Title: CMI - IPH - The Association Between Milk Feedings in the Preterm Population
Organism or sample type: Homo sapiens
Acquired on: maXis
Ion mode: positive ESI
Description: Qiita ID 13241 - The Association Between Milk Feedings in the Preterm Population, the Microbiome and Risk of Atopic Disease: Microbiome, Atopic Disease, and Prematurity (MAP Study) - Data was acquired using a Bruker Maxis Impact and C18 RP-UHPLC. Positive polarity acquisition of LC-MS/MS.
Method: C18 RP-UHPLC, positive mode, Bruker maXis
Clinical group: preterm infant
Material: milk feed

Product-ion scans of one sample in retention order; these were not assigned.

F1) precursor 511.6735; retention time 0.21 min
MZ:
126.0548 127.0365 138.0546 139.0568 144.0681 168.0649 170.0923 185.0401 186.0746 204.0863 205.0900 245.0493 246.0538 247.0472 263.0587 264.0633 305.0798 347.0892 365.1052 366.1122 367.1091 388.1162
Abundance:
38 23 363 40 44 151 35 30 146 194 27 50 24 27 66 30 45 25 999 132 46 24

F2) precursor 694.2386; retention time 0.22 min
MZ:
85.0287 91.0396 127.0390 145.0494 174.0426 183.0494 186.0774 192.0529 204.0861 255.0697 256.0696 264.0759 265.0723 273.0803 274.0810 305.0688 306.0733 336.0957 337.0977 345.1020 346.1030 347.0770 354.1069 355.1075 365.0985 381.0848 383.1095 425.1162
Abundance:
30 48 45 40 41 50 30 41 69 131 31 194 41 128 46 83 32 73 50 339 104 29 999 272 91 33 52 36

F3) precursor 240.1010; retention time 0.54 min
MZ:
123.0789 157.0654 196.1138 212.1080 240.1013
Abundance:
72 44 46 111 999

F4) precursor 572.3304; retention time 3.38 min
MZ:
70.0641 86.0978 110.0707 159.1117 183.1483 184.1514 205.1161 211.1424 252.1077 282.1813 294.1837 298.1773 308.1817 308.6848 334.1807 365.2043 365.7050 379.1704 379.2310 413.7303 414.2314 448.2321 456.2748 456.7797 474.2481 478.3087 479.3016 519.2672
Abundance:
193 90 512 77 999 153 135 658 308 291 99 75 287 128 107 478 214 161 133 202 151 191 125 84 96 105 72 199

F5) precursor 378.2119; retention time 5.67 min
MZ:
126.0541 127.0562 131.0014 149.0100 175.0276 208.1442 209.1278 218.1253 219.1120 275.1713 292.2021 293.1851 294.1889 302.1858 303.1914 358.2472 376.2574
Abundance:
61 46 62 53 49 122 300 106 46 87 323 201 51 367 57 77 999

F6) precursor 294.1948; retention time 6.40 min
MZ:
82.9795 85.1007 95.0861 98.9745 99.0169 112.0277 112.9902 119.0010 131.0007 149.0107 149.0938 167.0211 223.0456 239.1311 257.1416 258.1437 275.1517 276.1568 279.1467
Abundance:
66 51 92 113 49 147 187 124 809 591 52 179 237 370 451 58 999 171 68

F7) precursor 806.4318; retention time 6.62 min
MZ:
122.0602 123.0402 140.0690 152.0692 170.0781 181.0818 188.0937 197.0757 206.0990 209.0785 211.0918 220.0352 253.1012 269.1367 294.0753 341.3055 342.3087 350.1412 482.3213 542.3219 543.3229 560.3342 561.3363 590.3441 591.3475 609.3546 770.4077 806.4339
Abundance:
91 38 92 227 48 51 53 40 38 35 39 102 53 39 75 999 313 34 38 223 71 810 424 137 64 42 41 94

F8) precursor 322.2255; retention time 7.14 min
MZ:
81.0697 93.0189 93.0711 95.0854 98.9750 109.1013 112.0272 112.9912 121.0345 123.0800 131.0013 132.0050 149.0116 150.0140 167.0232 217.1249 223.0478 224.0475 247.2275 267.1636 268.1681 285.1737 285.2420 286.1753 303.1828 304.1870
Abundance:
40 25 27 41 74 24 166 36 47 25 753 44 527 23 163 27 432 30 24 414 51 499 39 83 999 267

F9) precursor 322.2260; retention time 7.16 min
MZ:
93.0194 95.0856 98.9747 99.0208 100.9911 106.0272 109.1007 112.0273 112.9898 121.0328 123.0794 131.0009 149.0113 167.0221 209.0821 211.2031 217.1249 223.0480 224.0544 267.1617 268.1652 271.1628 285.1732 285.2359 286.1769 303.1839 304.1871
Abundance:
45 45 50 29 33 30 41 109 101 45 40 594 435 151 29 34 25 277 42 352 58 23 439 33 65 999 165

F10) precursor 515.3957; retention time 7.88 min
MZ:
112.0279 121.0336 123.0401 131.0012 137.0572 149.0115 167.0241 181.0822 195.0994 197.0784 209.0780 223.0479 223.0922 231.1423 240.1469 255.1147 295.1933 313.2042 313.2738 325.1553 331.2141 332.2186 350.2577 350.7592 351.2568 387.2437 388.2451 405.2525
Abundance:
247 140 133 199 100 139 79 81 79 76 79 546 93 726 177 85 184 372 154 70 861 210 999 440 87 434 143 181

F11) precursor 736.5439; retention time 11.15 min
MZ:
74.0967 123.0413 137.0574 163.0728 179.0676 179.1047 181.0836 191.0707 193.0806 197.0780 211.0928 237.1085 239.0892 251.1200 253.1011 253.1423 255.1201 267.1191 283.1168 311.1472 323.1451 329.1561 365.1920 367.1736 369.1829 399.2000 495.2694 551.3342
Abundance:
999 219 115 44 59 41 130 39 42 100 88 100 43 39 67 47 82 53 56 44 51 58 58 45 41 42 47 44
